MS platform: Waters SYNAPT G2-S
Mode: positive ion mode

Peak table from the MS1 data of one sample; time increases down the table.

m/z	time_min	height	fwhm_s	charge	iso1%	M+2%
255.2299	9.50	3.1e2	21	-	-	-
137.9635	9.50	3.0e2	43	-	-	-
565.4014	9.50	1.8e2	16	-	-	-
471.2434	9.50	1.7e2	17	-	-	-
317.1141	9.53	7.1e2	8	-	-	-
979.3848	9.53	4.4e2	8	-	-	-
963.4119	9.53	3.2e2	14	-	-	-
135.0796	9.53	2.7e2	15	-	-	-
170.0955	9.53	2.1e2	25	-	-	-
123.1159	9.53	1.9e2	43	-	-	-
460.3547	9.59	7.9e2	43	-	-	-
273.1655	9.59	4.7e2	90	-	-	-
904.7812	9.59	3.5e2	22	-	-	-
595.4670	9.59	2.0e2	27	-	-	-
121.1002	9.59	1.8e2	19	-	-	-
944.7178	9.59	1.8e2	14	-	-	-
395.2053	9.63	1.1e3	22	1	27	-
214.2158	9.63	3.7e2	10	-	-	-
101.9634	9.63	2.3e2	39	-	-	-
331.2092	9.63	2.0e2	14	-	-	-
322.1746	9.63	2.0e2	12	-	-	-
451.1676	9.63	1.8e2	22	-	-	-
115.9634	9.66	5.3e2	61	-	-	-
603.5341	9.66	5.0e2	19	-	-	-
378.2587	9.66	4.3e2	10	-	-	-
171.1005	9.66	1.6e2	22	-	-	-
734.4788	9.66	1.5e2	26	-	-	-
946.7213	9.70	1.0e3	16	-	-	-
923.7224	9.70	5.8e2	14	-	-	-
790.5461	9.70	5.6e2	10	-	-	-
513.2864	9.70	4.9e2	28	-	-	-
469.8416	9.70	2.5e2	16	-	-	-
908.7649	9.70	2.4e2	40	-	-	-
829.7204	9.70	1.8e2	31	-	-	-
703.5003	9.73	9.3e2	8	-	-	-
679.3979	9.73	8.9e2	6	-	-	-
447.3466	9.73	7.1e2	53	2	52	-
723.4245	9.73	6.9e2	10	-	-	-
536.3692	9.73	5.3e2	14	-	-	-
399.2513	9.73	4.7e2	26	-	-	-
855.6801	9.73	3.3e2	18	-	-	-
783.5658	9.73	2.5e2	34	-	-	-
840.2916	9.73	2.2e2	28	-	-	-
187.1260	9.73	1.5e2	29	-	-	-
571.4215	9.77	7.3e2	12	-	-	-
233.1881	9.77	4.8e2	12	-	-	-
126.9592	9.77	4.6e2	53	-	-	-
841.6646	9.77	1.6e2	18	-	-	-
871.7386	9.77	1.6e2	16	-	-	-
556.4400	9.77	1.4e2	10	-	-	-
554.4233	9.80	7.6e2	8	-	-	-
228.2029	9.80	7.5e2	12	-	-	-
906.7418	9.80	4.6e2	22	-	-	-
592.3517	9.80	4.3e2	12	-	-	-
327.1976	9.80	1.5e2	20	-	-	-
922.7722	9.86	2.5e2	30	-	-	-
853.7244	9.86	2.4e2	45	-	-	-
678.4754	9.89	9.8e2	6	-	-	-
218.1525	9.89	3.1e2	35	-	-	-
731.4580	9.89	2.8e2	40	1	54	-
935.7134	9.89	2.7e2	13	-	-	-
840.2845	9.89	2.2e2	18	-	-	-
973.7533	9.89	2.2e2	28	-	-	-
829.6624	9.89	2.0e2	16	-	-	-
182.9604	9.89	1.7e2	15	-	-	-
634.4497	9.93	9.7e2	8	-	-	-
929.7571	9.93	4.9e2	33	-	-	-
313.2120	9.93	4.4e2	48	-	-	-
173.1313	9.93	3.6e2	10	-	-	-
868.6947	9.93	2.7e2	38	-	-	-
291.2297	9.93	2.7e2	12	-	-	-
877.7798	9.93	2.4e2	12	-	-	-
876.7798	9.93	2.0e2	22	-	-	-
947.7346	9.96	6.4e2	26	-	-	-
927.6919	9.96	3.2e2	30	-	-	-
247.2409	9.96	2.6e2	24	-	-	-
575.5370	9.96	2.5e2	17	-	-	-
465.3376	9.96	2.3e2	12	-	-	-
149.1316	9.96	2.3e2	22	-	-	-
614.4341	9.96	2.2e2	13	-	-	-
269.2457	9.96	2.1e2	16	-	-	-
937.7386	9.96	2.0e2	26	-	-	-
442.3488	10.00	8.0e2	8	-	-	-
486.3751	10.00	7.9e2	6	-	-	-
441.3188	10.00	6.5e2	13	-	-	-
391.2219	10.00	5.6e2	13	-	-	-
507.3260	10.00	5.2e2	10	-	-	-
458.3451	10.00	5.0e2	13	-	-	-
552.4950	10.00	4.1e2	8	-	-	-
969.7273	10.00	2.4e2	24	-	-	-
322.1833	10.00	1.8e2	22	-	-	-
847.7583	10.03	4.2e2	13	-	-	-
479.2734	10.03	3.4e2	17	-	-	-
550.4304	10.03	2.4e2	20	-	-	-
749.4481	10.03	1.9e2	10	-	-	-
902.8065	10.07	8.9e2	15	-	-	-
375.2482	10.07	6.7e2	10	-	-	-
839.2799	10.07	5.6e2	28	-	-	-
550.4251	10.07	5.0e2	21	-	-	-
604.5232	10.07	4.3e2	15	-	-	-
